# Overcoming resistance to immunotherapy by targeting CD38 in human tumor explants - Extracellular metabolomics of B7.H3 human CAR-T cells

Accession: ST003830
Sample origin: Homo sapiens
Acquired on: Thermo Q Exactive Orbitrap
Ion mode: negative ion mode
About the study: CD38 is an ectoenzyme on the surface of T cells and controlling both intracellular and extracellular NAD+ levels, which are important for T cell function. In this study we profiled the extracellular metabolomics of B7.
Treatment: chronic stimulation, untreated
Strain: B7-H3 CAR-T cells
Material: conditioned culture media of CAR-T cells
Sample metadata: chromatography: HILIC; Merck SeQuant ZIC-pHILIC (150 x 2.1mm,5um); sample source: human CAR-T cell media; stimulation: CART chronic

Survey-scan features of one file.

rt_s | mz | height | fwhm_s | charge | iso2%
728 | 304.981 | 2.4e5 | 11 | - | -
728 | 472.781 | 2.4e5 | 15 | - | -
728 | 253.914 | 2.1e5 | 8 | - | -
729 | 351.037 | 1.4e6 | 9 | 1 | -
729 | 204.998 | 1.1e6 | 11 | 1 | -
729 | 302.966 | 5.7e5 | 8 | - | -
729 | 352.832 | 4.2e5 | 15 | - | -
729 | 358.867 | 2.0e5 | 14 | - | -
731 | 232.883 | 8.5e5 | 15 | - | -
731 | 218.905 | 8.1e5 | 14 | - | -
731 | 254.894 | 5.5e5 | 11 | - | -
731 | 350.041 | 4.4e5 | 8 | - | -
731 | 175.937 | 2.2e5 | 12 | - | -
732 | 176.916 | 1.2e6 | 11 | - | -
732 | 268.997 | 1.1e6 | 12 | 1 | -
732 | 195.926 | 1.1e6 | 11 | - | -
732 | 292.894 | 7.4e5 | 11 | - | -
732 | 294.179 | 4.8e5 | 70 | - | -
732 | 272.041 | 4.6e5 | 9 | - | -
732 | 134.916 | 4.2e5 | 14 | - | -
732 | 280.890 | 3.5e5 | 9 | - | -
732 | 136.940 | 3.3e5 | 12 | - | -
732 | 176.933 | 2.7e5 | 7 | - | -
732 | 345.026 | 2.4e5 | 13 | - | -
732 | 276.876 | 2.3e5 | 12 | - | -
732 | 333.027 | 2.2e5 | 11 | - | -
733 | 138.970 | 1.8e6 | 9 | - | -
733 | 97.959 | 9.4e5 | 11 | - | -
733 | 314.876 | 7.3e5 | 12 | - | -
733 | 236.883 | 6.1e5 | 11 | - | -
733 | 310.956 | 2.8e5 | 9 | - | -
733 | 80.965 | 2.4e5 | 365 | - | -
734 | 314.864 | 9.6e5 | 12 | 1 | 29
734 | 84.009 | 6.7e5 | 279 | - | -
734 | 434.812 | 3.5e5 | 13 | - | -
734 | 434.825 | 3.0e5 | 14 | - | -
735 | 85.029 | 2.0e6 | 12 | 1 | -
735 | 288.986 | 1.5e6 | 13 | - | -
735 | 391.032 | 5.2e5 | 8 | - | -
735 | 217.016 | 5.2e5 | 14 | - | -
735 | 296.972 | 3.7e5 | 11 | - | -
736 | 293.996 | 2.0e6 | 13 | - | -
736 | 113.024 | 1.0e6 | 165 | - | -
736 | 212.989 | 6.7e5 | 13 | 1 | 17
736 | 135.045 | 4.2e5 | 247 | - | -
738 | 87.008 | 1.2e6 | 6 | 1 | -
738 | 191.028 | 1.0e6 | 15 | - | -
738 | 230.999 | 5.2e5 | 15 | 1 | -
738 | 126.988 | 2.5e5 | 12 | - | -
738 | 96.985 | 2.2e5 | 90 | - | -
739 | 76.970 | 1.1e6 | 17 | - | -
739 | 191.027 | 9.2e5 | 14 | - | -
739 | 191.031 | 3.9e5 | 17 | - | -
739 | 402.010 | 3.9e5 | 13 | - | -
739 | 140.983 | 2.8e5 | 18 | - | -
739 | 576.757 | 2.1e5 | 6 | - | -
740 | 238.891 | 2.5e5 | 12 | - | -
740 | 310.968 | 2.1e5 | 11 | - | -
741 | 371.974 | 7.2e5 | 8 | - | -
741 | 218.944 | 5.7e5 | 8 | - | -
741 | 191.012 | 5.5e5 | 7 | - | -
741 | 296.997 | 2.3e5 | 14 | - | -
741 | 450.947 | 2.1e5 | 8 | - | -
742 | 131.082 | 2.5e6 | 5 | - | -
742 | 362.041 | 1.4e6 | 12 | - | -
742 | 380.052 | 9.4e5 | 20 | - | -
742 | 177.004 | 4.5e5 | 19 | - | -
742 | 218.977 | 3.5e5 | 16 | - | -
742 | 127.003 | 3.5e5 | 19 | - | -
742 | 158.934 | 2.6e5 | 17 | - | -
744 | 175.024 | 5.8e5 | 12 | - | -
744 | 205.035 | 4.4e5 | 11 | - | -
744 | 387.057 | 3.8e5 | 14 | 1 | -
744 | 270.925 | 2.2e5 | 9 | - | -
745 | 170.993 | 4.2e5 | 13 | - | -
745 | 137.024 | 3.6e5 | 20 | - | -
746 | 310.988 | 4.6e5 | 12 | - | -
747 | 207.014 | 6.3e5 | 12 | - | -
747 | 215.019 | 2.7e5 | 13 | - | -
747 | 277.038 | 2.6e5 | 4 | - | -
747 | 239.016 | 2.2e5 | 11 | - | -
748 | 321.046 | 1.4e6 | 13 | 1 | -
748 | 365.035 | 3.3e5 | 13 | - | -
749 | 163.025 | 2.1e6 | 16 | 1 | -
749 | 277.056 | 3.7e5 | 16 | 1 | -
751 | 103.003 | 4.3e5 | 16 | - | -
752 | 453.088 | 2.0e5 | 38 | 1 | -
753 | 305.047 | 6.9e5 | 18 | - | -
753 | 261.025 | 6.5e5 | 13 | 1 | -
753 | 251.041 | 2.4e5 | 13 | - | -
753 | 171.075 | 2.1e5 | 15 | - | -
754 | 285.154 | 6.8e5 | 14 | 1 | -
754 | 335.062 | 2.6e5 | 45 | - | -
755 | 206.030 | 2.2e5 | 14 | - | -
756 | 317.062 | 7.5e5 | 13 | 1 | -
760 | 351.037 | 2.8e5 | 19 | - | -
761 | 210.931 | 3.4e5 | 35 | - | -
762 | 311.001 | 3.0e5 | 13 | - | -
762 | 244.997 | 2.5e5 | 12 | - | -
764 | 372.971 | 7.4e5 | 25 | - | -
765 | 117.019 | 7.2e5 | 18 | 1 | -
765 | 286.911 | 3.2e5 | 25 | - | -
765 | 252.924 | 2.6e5 | 22 | - | -
766 | 319.030 | 1.4e6 | 12 | 1 | -
766 | 208.934 | 9.4e5 | 33 | - | -
766 | 333.046 | 5.3e5 | 26 | 1 | -
767 | 195.905 | 2.1e5 | 25 | - | -
767 | 291.035 | 2.0e5 | 30 | - | -
768 | 313.004 | 4.5e5 | 41 | - | -
768 | 234.913 | 2.0e5 | 19 | - | -
769 | 159.114 | 4.8e5 | 14 | - | -
769 | 154.965 | 2.2e5 | 14 | - | -
771 | 336.898 | 5.3e5 | 51 | 1 | -
771 | 174.947 | 4.4e5 | 57 | - | -
771 | 390.981 | 3.3e5 | 25 | 1 | -
771 | 257.924 | 2.3e5 | 94 | - | -
772 | 259.045 | 5.6e5 | 14 | 1 | -
773 | 281.052 | 2.8e5 | 11 | - | -
774 | 307.064 | 2.3e5 | 13 | - | -
775 | 147.030 | 2.2e6 | 13 | 1 | -
775 | 427.053 | 1.7e6 | 17 | 1 | 4
777 | 426.057 | 4.6e5 | 17 | - | -
779 | 379.032 | 1.4e6 | 18 | 1 | -
779 | 378.036 | 3.6e5 | 18 | - | -
779 | 396.047 | 2.9e5 | 19 | - | -
780 | 129.019 | 1.4e6 | 7 | - | -
780 | 397.043 | 1.1e6 | 20 | 1 | 4
780 | 261.025 | 9.4e5 | 19 | 1 | -
780 | 238.967 | 3.1e5 | 25 | - | -
780 | 361.022 | 2.4e5 | 17 | - | -
782 | 94.993 | 2.3e5 | 32 | - | -
786 | 96.969 | 2.2e6 | 39 | - | -
787 | 409.043 | 8.5e5 | 27 | 1 | 5
787 | 408.046 | 2.1e5 | 27 | - | -
788 | 477.069 | 3.0e5 | 14 | 1 | -
788 | 391.032 | 2.7e5 | 20 | 1 | -
788 | 115.999 | 2.7e5 | 32 | - | -
791 | 381.031 | 5.0e5 | 13 | 1 | -
792 | 320.895 | 2.3e5 | 54 | - | -
792 | 233.030 | 2.3e5 | 17 | - | -
794 | 162.960 | 3.4e5 | 79 | - | -
794 | 298.913 | 3.3e5 | 81 | - | -
794 | 228.931 | 2.1e5 | 47 | - | -
796 | 220.936 | 2.0e5 | 82 | - | -
797 | 328.925 | 2.2e5 | 82 | - | -
799 | 240.053 | 4.8e5 | 9 | - | -
799 | 485.198 | 3.4e5 | 16 | 1 | -
799 | 94.993 | 2.7e5 | 14 | - | -
799 | 149.027 | 2.4e5 | 9 | - | -
800 | 272.883 | 4.4e5 | 20 | - | -
801 | 231.014 | 6.9e5 | 11 | 1 | -
801 | 323.146 | 3.8e5 | 18 | 1 | -
803 | 258.920 | 7.6e5 | 93 | - | -
803 | 159.030 | 5.2e5 | 12 | - | -
803 | 276.931 | 3.7e5 | 94 | - | -
803 | 117.036 | 2.6e5 | 114 | - | -
803 | 321.046 | 2.3e5 | 14 | - | -
805 | 204.999 | 2.8e5 | 18 | - | -
806 | 129.019 | 8.8e5 | 89 | - | -
807 | 245.030 | 4.8e5 | 13 | 1 | -
807 | 145.092 | 2.2e5 | 7 | - | -
810 | 161.009 | 3.6e5 | 40 | - | -
810 | 314.189 | 2.9e5 | 20 | - | -
811 | 298.056 | 3.7e5 | 14 | 1 | -
812 | 265.056 | 3.8e5 | 18 | - | -
812 | 291.054 | 3.0e5 | 20 | - | -
813 | 313.185 | 2.0e6 | 20 | - | -
813 | 142.998 | 1.1e6 | 14 | 1 | -
813 | 185.090 | 7.2e5 | 20 | 1 | -
813 | 124.988 | 4.5e5 | 12 | - | -
813 | 127.003 | 4.4e5 | 10 | - | -
813 | 320.062 | 3.9e5 | 25 | - | -
813 | 140.983 | 3.4e5 | 18 | - | -
813 | 321.059 | 2.6e5 | 16 | - | -
813 | 203.088 | 2.0e5 | 22 | - | -
814 | 153.112 | 1.7e6 | 15 | - | -
815 | 233.924 | 2.5e5 | 42 | - | -
818 | 126.056 | 4.6e5 | 16 | 1 | -
821 | 217.035 | 3.4e5 | 12 | - | -
821 | 233.030 | 3.0e5 | 14 | - | -
822 | 427.053 | 2.9e5 | 14 | - | -
824 | 375.050 | 2.3e5 | 13 | - | -
824 | 313.930 | 2.3e5 | 16 | - | -
825 | 127.003 | 1.7e6 | 11 | 1 | -
825 | 195.905 | 2.8e5 | 40 | - | -
826 | 194.905 | 1.9e6 | 41 | - | -
826 | 96.969 | 1.3e6 | 8 | - | -
826 | 145.014 | 4.1e5 | 37 | - | -
826 | 115.003 | 3.8e5 | 14 | - | -
826 | 210.931 | 2.3e5 | 12 | - | -
826 | 286.911 | 2.1e5 | 11 | - | -
827 | 341.191 | 4.6e5 | 9 | 1 | -
827 | 94.993 | 2.7e5 | 26 | - | -
827 | 292.891 | 2.6e5 | 13 | - | -
827 | 235.953 | 2.4e5 | 33 | - | -
827 | 310.902 | 2.3e5 | 19 | 1 | -
828 | 116.928 | 5.8e5 | 42 | - | -
828 | 301.050 | 2.6e5 | 10 | - | -
829 | 232.924 | 1.5e6 | 40 | - | -
829 | 235.078 | 6.1e5 | 10 | - | -
